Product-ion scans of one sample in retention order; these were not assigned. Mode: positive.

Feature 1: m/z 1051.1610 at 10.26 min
1051.1580   1000; 1049.1613   947; 1049.0470   185; 226.9516   117; 1048.2738   98; 226.9227   74; 294.9361   57; 240.1015   56; 1047.2643   51; 237.0829   45; 1048.2006   45; 358.0760   44; 672.9518   41; 990.2206   41; 359.0108   38; 355.0616   36; 225.0274   35; 167.0488   35; 147.0647   34; 916.1641   33; 1048.8273   33; 639.9153   31; 654.0568   30

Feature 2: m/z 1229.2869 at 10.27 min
1229.2792   1000; 1227.2856   641; 541.1216   288; 542.1219   134; 507.0962   87; 543.1270   63; 508.0971   59; 542.0865   53; 467.1185   49; 299.0710   41; 543.0932   41; 1226.3315   38; 1226.2756   37; 135.0151   37; 371.0872   35; 469.0851   33; 541.0374   32; 1225.3176   31; 689.1503   30; 603.0723   30; 1227.0420   30; 447.1186   29; 545.1198   28; 467.0807   28; 467.0178   27; 509.1070   27; 615.1353   27; 355.0740   26; 605.0917   26; 285.0428   26; 357.0523   26; 432.0504   26; 616.1480   26; 743.1664   26; 434.0573   25; 581.1187   24

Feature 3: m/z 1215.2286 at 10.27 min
1215.2312   1000; 1213.2462   727; 1213.1102   95; 541.1111   83; 542.1219   53; 371.0939   53; 357.0623   49; 226.9499   47; 1212.9990   46; 223.0638   42; 543.1027   42; 507.0891   40; 823.1573   39; 509.0865   35; 1169.1608   34; 285.0309   33; 294.9350   32; 1182.2657   32; 355.0688   31; 626.0592   31

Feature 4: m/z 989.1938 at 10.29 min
989.1923   1000; 299.0487   38; 239.0944   29; 167.0576   27; 985.2624   21; 415.0393   21; 986.2395   18; 537.9659   18; 355.0696   16; 359.0228   16; 226.9509   15; 474.9825   15; 225.0391   14; 475.0117   14; 549.0140   14; 987.1916   13; 581.0941   13; 301.0562   12; 221.0841   12; 358.9810   12; 241.0815   11; 169.0454   11; 373.0761   11; 414.9849   10; 864.0902   10; 683.0118   10; 448.0923   9; 550.0537   9; 418.9962   9; 759.0319   9; 699.0560   9; 357.0615   9; 625.0428   9; 670.9661   9; 240.0682   8; 851.1161   8

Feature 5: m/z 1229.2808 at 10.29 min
1229.2804   1000; 1227.2827   713; 541.1145   38; 373.1011   27; 371.1024   27; 542.1239   22; 356.0730   22; 355.0654   22; 507.0827   19; 1226.9247   18; 445.1188   17; 467.0983   15; 429.0765   15; 1226.2950   15; 544.1101   14; 356.0530   13; 372.1105   12; 223.0593   12; 372.0789   11; 543.1325   11; 299.0742   11; 543.0770   10; 357.0779   10; 1226.7361   9; 357.0573   9; 375.0790   8; 1226.2291   8; 431.0859   7; 508.1018   7; 301.0604   7; 359.0310   7; 224.0679   7; 447.1166   7

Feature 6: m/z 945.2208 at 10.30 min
945.2205   1000; 239.0922   53; 167.0518   51; 226.9571   37; 943.2477   31; 941.2655   24; 168.0495   23; 299.0632   23; 534.9818   22; 474.9925   22; 285.0065   20; 643.5328   19; 225.0293   18; 942.2625   18; 536.9840   16; 475.9988   16; 943.1805   16; 216.9267   16; 787.1274   15; 344.9687   15; 612.0000   14; 698.9977   14; 788.1636   14; 227.9102   14; 240.0932   14; 148.0536   14; 303.0261   13; 626.9642   13; 207.0232   13; 418.9988   13; 538.8476   13

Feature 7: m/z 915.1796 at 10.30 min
915.1857   1000; 226.9497   467; 913.1948   325; 158.9586   194; 227.9479   41; 303.0287   40; 239.0869   37; 826.1036   34; 294.8813   34; 535.9463   31; 911.7216   31; 223.0583   30; 431.1056   29; 643.5291   29; 168.0638   28; 782.5649   28

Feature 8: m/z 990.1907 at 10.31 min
990.1934   1000; 239.0933   56; 988.2621   23; 158.9594   21; 167.0525   21; 987.1475   21; 987.2443   20; 355.0794   20; 225.0408   19; 240.0827   18; 988.2086   16; 988.1320   16; 565.0740   15; 226.9433   13; 538.9583   13; 854.5355   12; 854.4805   12; 684.0118   11; 359.0293   11; 537.9229   11; 773.0806   10; 932.2480   10; 417.0300   10; 931.2291   10; 169.0503   10; 608.9792   10; 919.1920   10; 223.0717   9; 227.0276   9; 242.0936   9; 371.0725   9; 431.0885   9; 686.9816   9; 299.0626   9; 357.0622   9; 611.9841   9

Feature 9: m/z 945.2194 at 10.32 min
945.2175   1000; 226.9462   59; 943.2264   54; 239.0797   52; 158.9599   47; 942.2723   41; 168.0572   33; 225.0365   32; 534.9686   31; 167.0515   30; 421.9907   29; 942.2069   28; 302.0727   25; 301.0360   23; 941.2694   21; 226.0367   21; 699.0607   20; 857.1444   20; 610.9370   20; 915.4251   19; 626.8578   19; 475.0040   19

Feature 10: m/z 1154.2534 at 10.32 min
1154.2543   1000; 1151.2646   102; 1152.2957   99; 356.0629   60; 359.0249   55; 371.0987   55; 355.0682   54; 226.9459   52; 541.1230   44; 567.0476   42; 1088.2091   40; 445.1236   39; 601.0837   37; 1152.2002   37; 285.0252   36; 638.0653   33; 1019.1180   29; 1108.2100   29; 357.0680   28; 566.0612   28; 373.0947   27; 640.1004   27; 186.0981   26; 467.0913   26; 565.0755   26; 974.2008   26; 924.1042   26; 1019.2444   24; 360.0299   24; 297.0711   24; 508.0742   23; 372.0691   23; 299.0603   23; 374.1065   23; 1110.2004   22; 288.0428   22

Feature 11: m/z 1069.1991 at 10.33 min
1066.2046   1000; 1065.2059   810; 1067.1996   742; 1069.1970   214; 1064.2133   125; 541.1169   81; 1003.2554   56; 1004.2451   35; 542.1127   34; 1064.1160   34; 1064.9559   33; 507.0853   29; 1005.2396   25; 467.0954   22; 543.1227   20; 581.1126   18; 285.0381   17; 1064.8890   16; 615.1164   16; 468.1028   16; 1065.8801   14; 508.0850   14; 226.9533   12; 299.0596   12; 1065.8295   11; 433.0758   11; 1006.2228   11

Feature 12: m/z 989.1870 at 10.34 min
989.1886   1000; 167.0497   52; 239.0925   41; 299.0573   31; 987.2378   26; 594.9370   21; 595.9435   21; 684.9977   21; 773.0917   19; 610.9721   19; 168.0522   19; 355.0615   19; 356.0643   18; 415.0324   18; 359.0269   17; 609.0009   17; 596.9355   17; 684.0166   17; 985.2441   16; 226.9461   16; 668.9608   16; 670.9658   16; 357.0669   16; 772.0751   15; 240.0957   14; 597.9066   13; 609.9907   13; 169.0575   13; 241.0913   13; 300.0413   13; 986.1890   12; 477.0030   12; 475.0088   12; 596.8911   12; 223.0539   11; 613.9297   11

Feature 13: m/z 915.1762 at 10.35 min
915.1698   1000; 913.1940   804; 226.9484   487; 158.9567   148; 913.1021   135; 167.0463   88; 357.0742   83; 357.0305   67; 239.0932   64; 240.1014   60; 361.0178   58; 299.0593   52; 237.0767   52; 372.1003   52; 613.0090   47; 641.1177   44; 913.0148   43; 268.9888   41; 371.1105   41

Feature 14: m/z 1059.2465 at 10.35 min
285.0343   1000; 355.0621   399; 135.0143   262; 299.0573   251; 922.1259   250; 921.1271   250; 923.1251   248; 239.0906   227; 286.0337   218; 167.0537   186; 359.0239   185; 489.0544   184; 371.0991   179; 356.0697   176; 415.0371   137; 429.0868   136; 989.1930   127; 357.0667   109; 563.0751   109; 924.1177   107; 287.0287   104; 474.9981   98; 225.0399   98; 418.9881   97; 223.0615   94; 991.1987   92; 300.0556   89; 990.1963   89; 240.0929   79; 372.0874   72; 549.0141   71; 490.0469   63; 360.0255   60; 550.0220   56; 417.0326   55; 431.0895   53

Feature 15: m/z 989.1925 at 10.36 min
989.1921   1000; 167.0541   52; 239.0924   30; 987.2456   17; 595.9414   14; 684.0079   13; 594.9373   13; 986.2674   12; 240.0921   12; 299.0604   11; 684.9960   11; 772.0751   10; 773.0699   10; 596.9337   10; 169.0466   9; 985.2687   9; 225.0388   8; 670.9481   8; 669.9496   7; 597.9302   7; 608.9829   7; 241.0981   6; 168.0544   6; 478.9648   6; 300.0585   6; 610.9901   6; 535.9600   6; 480.9622   6; 683.0018   6; 355.0720   6; 476.9926   6; 226.9481   6; 221.0812   6; 480.9304   6; 356.0582   6; 687.0081   6

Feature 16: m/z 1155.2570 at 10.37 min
1155.2578   1000; 1153.2692   872; 675.1085   75; 1152.9852   57; 541.1186   55; 542.1186   49; 676.0958   49; 1151.2509   43; 287.0326   40; 750.1427   38; 749.1324   38; 567.0618   31; 743.9734   29; 1152.2528   29; 225.0403   29; 678.0892   27; 1108.1705   27; 239.0861   25; 1152.2010   25; 490.0493   24; 541.0726   24; 578.1061   23; 642.0820   22; 1151.1998   22; 677.1046   22; 313.1046   21; 362.0149   21; 1109.2794   21; 241.0938   21; 751.1085   21; 264.0094   20; 925.1290   20; 374.0913   20; 118.0831   20; 297.0640   20; 700.0767   20

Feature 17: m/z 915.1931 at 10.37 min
913.1920   1000; 915.1923   903; 226.9488   122; 913.0669   73; 357.0640   66; 356.0698   61; 301.0616   58; 373.0918   51; 158.9590   42; 355.0607   37; 299.0674   35; 374.0937   28; 371.0966   27; 300.0439   27; 299.0383   26; 158.9211   26; 167.0495   25; 375.0799   25; 361.0623   22; 431.0972   22; 225.0311   21; 358.0479   21; 358.9783   21; 375.0295   20; 376.0742   20; 911.1382   19; 302.0748   18; 359.0247   18; 239.0916   18; 912.2220   18; 224.0622   18; 304.0177   17; 240.1009   17; 678.6213   17; 260.0970   15; 360.0209   15

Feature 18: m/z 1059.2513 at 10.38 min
285.0360   1000; 355.0664   685; 239.0913   411; 135.0179   353; 299.0597   317; 921.1251   301; 922.1248   282; 489.0526   227; 167.0512   216; 429.0854   211; 356.0645   203; 923.1254   198; 371.1034   188; 286.0343   179; 359.0285   163; 223.0598   161; 989.1942   140; 225.0428   139; 415.0309   138; 549.0255   135; 357.0598   125; 418.9989   124; 300.0600   113; 240.0965   108; 373.0899   106; 221.0795   101; 924.1273   98; 990.1951   94; 491.0529   89; 563.0709   88; 287.0307   86; 478.9583   84; 475.0005   83; 550.0228   77; 372.1054   75; 301.0557   74

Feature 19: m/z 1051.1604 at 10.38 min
1049.1639   1000; 1051.1537   817; 913.1937   274; 914.1917   271; 915.2104   241; 916.1738   166; 226.9506   150; 1049.0172   131; 285.0352   113; 917.1961   82; 990.1976   78; 989.1915   78; 991.2210   75; 915.1024   73; 158.9445   70; 991.1712   67; 916.1182   65; 992.1663   64; 1048.9552   48; 1048.2966   42; 284.9912   41; 1048.2465   37; 239.0985   37; 299.0559   37; 359.0488   36; 420.9991   36; 913.0546   36; 1047.1119   35; 1048.7633   34; 294.9366   32; 782.5286   32; 362.9273   31; 467.1034   31; 916.0359   30; 1048.8409   29; 287.0323   28

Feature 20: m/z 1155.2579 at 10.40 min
1155.2574   1000; 1153.2651   713; 226.9503   48; 1153.0260   38; 541.1454   37; 1108.1941   37; 1152.2810   34; 285.0333   28; 1152.9275   28; 541.1175   27; 641.0900   26; 239.0931   26; 677.1237   25; 362.9133   25; 167.0490   23; 1152.7683   23; 640.0999   22; 643.0721   22; 989.1799   22; 675.1039   22; 418.9720   21; 355.0749   21; 639.1165   21; 371.0814   21; 1151.3107   21; 223.0647   20; 373.0946   20; 226.8962   19; 1086.1771   19; 286.0429   17; 678.6298   17; 1108.0759   17; 1109.1471   17; 118.0852   16; 915.1870   16; 243.8912   16

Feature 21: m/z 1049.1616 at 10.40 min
1049.1594   1000; 914.1962   446; 913.1929   446; 915.2017   214; 916.2004   162; 914.1270   125; 915.1271   106; 239.0957   101; 226.9492   92; 917.1916   73; 355.0753   64; 854.2318   59; 1047.1553   55; 1047.2054   55; 913.0578   54; 989.1896   52; 1046.2422   51; 225.0500   47; 991.1990   45; 990.1750   43; 916.1055   43; 853.0674   42; 989.1151   38; 167.0505   35; 744.9787   35; 362.9185   35; 833.0585   35; 992.2083   34; 241.0924   34; 300.0721   34; 359.0299   34; 917.1195   33; 912.9801   33; 168.0582   32; 373.0842   32; 913.9813   32

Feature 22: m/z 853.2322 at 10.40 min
853.2283   1000; 355.0695   167; 356.0647   119; 359.0280   118; 357.0647   109; 299.0643   89; 300.0606   70; 361.0276   70; 285.0044   47; 372.1100   45; 371.1036   44; 301.0635   43; 360.0190   43; 373.0825   43; 223.0587   41; 225.0369   35; 286.0099   32; 358.0502   31; 374.0995   28; 227.0378   28; 362.0235   26; 430.0942   24; 431.0864   23; 226.0418   23; 375.0861   19; 851.2159   18; 505.1174   17; 305.0261   17; 287.0047   16; 446.1193   15; 429.0627   15; 149.0303   14; 167.0504   14; 223.0267   14; 447.1023   13; 281.0543   13

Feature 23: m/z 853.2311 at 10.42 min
853.2320   1000; 355.0695   107; 357.0693   97; 299.0614   88; 356.0703   66; 223.0614   50; 359.0224   45; 361.0250   40; 285.0077   36; 360.0257   35; 373.0872   35; 431.0768   34; 300.0613   27; 225.0504   27; 429.0889   26; 371.0948   25; 374.0826   24; 301.0592   24; 358.0693   24; 430.0945   21; 375.0826   20; 167.0503   18; 372.0977   17; 287.0008   14; 358.0227   14; 224.0632   14; 851.2117   12; 226.9528   12; 286.0065   12; 302.0685   11; 303.0269   11; 281.0506   10; 298.0851   10; 341.0170   10; 286.9801   9; 417.0236   9

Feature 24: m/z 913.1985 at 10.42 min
913.1983   1000; 355.0685   168; 299.0662   131; 356.0681   120; 359.0311   94; 357.0719   83; 226.9518   80; 223.0610   75; 853.2284   71; 371.1014   62; 855.2313   55; 360.0247   47; 301.0658   47; 285.0133   47; 372.1060   45; 854.2230   45; 373.0941   43; 361.0261   42; 430.0863   42; 167.0565   40; 158.9642   39; 429.0877   39; 300.0551   37; 225.0325   35; 374.0858   31; 360.9915   30; 375.0549   29; 358.0711   28; 372.0738   28; 303.0247   27; 239.0938   25; 286.0093   22; 225.0587   21; 855.1709   20; 373.0483   19; 447.1166   18

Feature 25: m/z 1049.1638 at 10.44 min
1049.1711   1000; 913.1884   196; 914.1937   179; 915.2034   122; 1047.2163   96; 916.1934   87; 294.9407   72; 917.1992   72; 226.9432   65; 239.0924   64; 1046.2103   57; 169.0510   53; 856.2245   53; 916.0482   52; 1047.2820   51; 913.1229   48; 775.1153   45; 853.2199   44; 127.0855   41; 854.2299   41; 977.1784   41; 491.0633   40; 745.9427   40; 915.1266   39; 550.0284   38; 167.0506   38; 266.9912   36; 914.1206   35; 920.1379   35; 1047.1256   35; 190.8870   34; 479.9402   34; 565.0616   34; 989.2012   33

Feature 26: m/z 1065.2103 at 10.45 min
1065.2108   1000; 1063.2159   767; 1063.0222   53; 356.0652   14; 167.0558   12; 299.0591   11; 357.0747   11; 361.0290   11; 1005.2416   9; 355.0627   9; 357.0487   9; 1062.2245   9; 239.0921   9; 975.1669   8; 225.0504   8

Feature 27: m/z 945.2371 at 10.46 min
945.2405   1000; 943.2465   914; 356.0678   42; 942.2689   41; 239.0999   37; 361.0287   35; 355.0671   33; 431.0882   28; 357.0714   26; 239.0630   25; 373.0975   24; 223.0533   24; 300.0620   23; 301.0587   22; 432.0873   22; 167.0539   21; 360.0319   20; 285.0080   19; 237.0726   19; 534.9658   18; 415.0425   17; 357.0471   17; 374.0950   17; 225.0545   17; 168.0573   16; 941.1903   16; 362.0215   16; 238.0813   15; 181.0707   15; 942.2162   15; 357.0195   14; 375.1105   14; 286.0015   14; 237.0381   14; 372.1039   14; 226.9457   14

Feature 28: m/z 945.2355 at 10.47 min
945.2346   1000; 943.2415   857; 355.0677   34; 239.0787   31; 357.0683   29; 237.0750   25; 238.0779   24; 356.0623   21; 359.0171   20; 361.0355   16; 374.0977   16; 358.0566   15; 226.9521   15; 299.0580   15; 167.0518   14; 360.0285   14; 431.0866   13; 300.0587   13; 301.0561   12; 429.0956   11; 375.0854   11; 941.2534   11; 430.0873   10; 285.0047   10; 223.0643   10; 432.0808   10; 942.9347   9; 808.5663   9; 433.0777   9; 241.0950   9

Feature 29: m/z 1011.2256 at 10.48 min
1008.2308   1000; 1007.2278   960; 943.2441   832; 944.2366   793; 541.1200   691; 1009.2000   644; 945.2404   556; 447.0882   540; 946.2416   367; 542.1176   285; 448.0891   269; 467.0971   255; 373.0712   181; 543.1222   172; 521.1121   172; 285.0267   161; 449.0810   159; 1006.2162   153; 615.1424   145; 239.0925   129; 947.2391   117; 167.0501   110; 374.0741   103; 522.1142   97; 447.0241   97; 541.0330   94; 299.0485   88; 226.9515   79; 616.1312   75; 469.1024   72; 948.2390   67; 544.1199   66; 468.1082   60; 373.0343   57; 225.0383   55; 944.0859   55

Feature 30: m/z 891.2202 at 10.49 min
239.0919   1000; 167.0526   853; 299.0567   448; 359.0293   377; 355.0677   321; 225.0382   270; 534.9664   185; 240.0939   172; 418.9867   158; 608.9926   142; 609.9958   132; 149.0379   130; 221.0780   129; 360.0286   122; 475.0027   111; 285.0080   107; 300.0655   106; 356.0679   98; 168.0534   97; 415.0377   94; 429.0797   91; 536.9673   89; 552.9829   87; 419.9962   80; 535.9591   78; 373.0847   72; 239.0410   70; 241.0857   65; 475.9967   64; 554.9905   61; 493.0125   61; 344.9724   60; 611.9873   60; 341.0117   59; 610.9976   57; 361.0274   53

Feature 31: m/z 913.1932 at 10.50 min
913.1912   1000; 299.0587   113; 355.0672   112; 356.0708   70; 357.0640   69; 223.0613   62; 300.0610   51; 359.0263   44; 301.0562   40; 371.0972   34; 225.0412   32; 360.0247   29; 373.0874   29; 167.0534   26; 361.0193   26; 358.0637   25; 431.0850   25; 285.0084   23; 429.0740   23; 372.0985   21; 239.0920   20; 430.0865   19; 297.0803   16; 374.0880   15; 298.0787   13; 226.0397   13; 447.1160   13; 224.0611   12; 286.0058   12; 445.1174   12; 375.0850   11; 302.0482   10; 432.0784   10; 287.0095   10; 371.0587   10; 283.0485   10

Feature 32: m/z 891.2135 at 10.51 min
239.0919   1000; 167.0513   912; 299.0582   402; 225.0410   402; 359.0261   335; 355.0609   274; 240.0935   221; 534.9675   219; 608.9915   205; 149.0391   172; 168.0532   149; 418.9932   140; 429.0873   131; 609.9916   124; 356.0676   111; 535.9685   107; 610.9796   102; 241.0876   101; 474.9991   98; 285.0092   98; 300.0601   93; 552.9867   93; 360.0247   91; 221.0779   88; 361.0223   79; 430.0825   79; 357.0722   76; 373.0722   75; 301.0576   68; 415.0341   67; 303.0104   66; 536.9707   65; 420.9848   62; 489.0480   62; 419.9935   61; 416.0337   59

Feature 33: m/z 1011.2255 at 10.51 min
1007.2327   1000; 1008.2258   911; 1009.2142   615; 944.2411   405; 945.2378   336; 943.2366   330; 447.0837   277; 541.1213   220; 1006.2275   143; 946.2355   140; 299.0498   133; 542.1138   127; 615.1425   118; 448.0951   103; 1011.2263   102; 167.0516   87; 543.1268   85; 373.0733   82; 285.0313   77; 616.1209   73; 468.0912   71; 947.2173   64; 226.9424   63; 448.0460   62; 467.1107   60; 135.0115   57; 1006.1273   55; 522.0926   51; 945.1089   47; 521.0845   47; 467.0789   45; 284.9985   43; 239.0892   40; 617.1472   39; 286.0317   38; 523.0869   38

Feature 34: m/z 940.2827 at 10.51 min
355.0668   1000; 237.0745   913; 359.0271   625; 299.0575   458; 373.0793   350; 429.0868   331; 239.0862   307; 357.0664   269; 356.0678   262; 223.0627   245; 371.0881   206; 300.0585   203; 167.0509   198; 431.0882   172; 360.0253   166; 225.0358   146; 372.0983   146; 415.0335   143; 238.0757   132; 868.6858   124; 430.0725   120; 286.0118   116; 445.0918   107; 301.0571   105; 285.0155   98; 303.0192   96; 361.0219   94; 241.0947   94; 468.1073   90; 240.0867   90; 417.0315   89; 469.1029   86; 869.6640   80; 167.0208   75; 374.0717   70; 226.0509   63

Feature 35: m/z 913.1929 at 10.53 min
913.1938   1000; 355.0674   140; 299.0606   96; 356.0673   88; 357.0637   84; 359.0258   58; 223.0615   58; 300.0613   43; 372.1002   38; 373.0941   38; 371.0964   37; 225.0437   35; 301.0576   32; 429.0887   31; 430.0853   29; 360.0286   28; 285.0078   28; 358.0623   26; 431.0823   25; 224.0596   25; 361.0296   24; 167.0477   19; 446.1194   19; 374.0942   18; 297.0815   16; 303.0186   14; 239.0957   12; 432.0873   12; 287.0039   11; 286.0062   11; 298.0772   10; 226.0419   10; 447.1126   10; 375.0812   10; 342.0218   8; 341.0150   8

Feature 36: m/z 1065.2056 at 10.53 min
1065.2045   1000; 1063.2118   662; 1062.9845   19; 239.0898   16; 1062.2737   14; 240.0960   13; 1062.2133   11; 535.9744   11; 167.0528   10; 299.0634   9; 1062.1660   9; 925.0624   9; 916.1707   8; 241.0865   8; 1062.8523   8; 285.0474   8; 913.1961   8; 914.1332   7; 491.0634   7; 1062.6388   7; 944.2478   7

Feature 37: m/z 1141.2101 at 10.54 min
1141.2053   1000; 1139.2188   859; 1138.2173   189; 1137.2328   122; 1005.2364   55; 1138.9729   47; 981.0714   45; 1004.2415   42; 1003.2434   39; 935.1913   29; 945.2421   29; 983.0993   28; 937.1751   28; 1005.1943   27; 491.0570   27; 1006.2018   26; 868.6750   25; 984.0665   25; 999.0913   24; 1008.2365   24; 1006.2659   23; 935.1600   23; 1139.5637   23; 1136.2333   20; 982.0705   20; 299.0520   19; 943.2482   19; 1095.1213   19; 177.0247   18; 359.0441   18; 916.2109   18; 226.9521   17; 239.0991   17; 914.1905   17; 1138.8811   17; 1003.1783   17

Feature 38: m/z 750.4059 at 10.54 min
709.3732   1000; 711.3803   498; 710.3837   414; 712.3808   152; 709.2927   123; 750.4127   58; 226.9467   44; 678.5989   41; 713.3853   41; 653.3136   36; 616.5433   35; 679.6014   34; 709.2168   33; 693.3426   30; 712.2153   28; 695.3300   28; 712.2831   22; 680.6021   22; 679.5726   21; 710.2026   21; 712.1695   21; 713.3442   20; 270.9709   18; 711.1753   18; 684.5982   16

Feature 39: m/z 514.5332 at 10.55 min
514.5333   1000; 256.2619   35; 176.0550   22; 177.0542   19; 158.9593   18; 147.0644   15

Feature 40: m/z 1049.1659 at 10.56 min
1049.1641   1000; 913.1926   170; 914.2044   153; 915.1901   144; 914.1579   104; 916.1956   65; 913.1031   52; 1047.1680   35; 491.0612   32; 917.1968   30; 936.1782   27; 135.0182   25; 1047.2933   24; 915.0784   24; 937.1982   23; 609.9747   20; 167.0523   18; 744.9623   17; 935.1823   17; 1047.0673   17; 480.9594   16; 911.0364   16; 493.0634   16; 226.9459   16; 536.9797   16; 239.0871   15; 225.0342   15; 149.0397   15; 913.9636   15; 729.9193   15; 336.0622   15; 492.0445   15; 489.0600   14; 359.0343   14; 241.0931   13; 833.0477   13

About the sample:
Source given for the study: animalia
Instrument: maXis
Preparation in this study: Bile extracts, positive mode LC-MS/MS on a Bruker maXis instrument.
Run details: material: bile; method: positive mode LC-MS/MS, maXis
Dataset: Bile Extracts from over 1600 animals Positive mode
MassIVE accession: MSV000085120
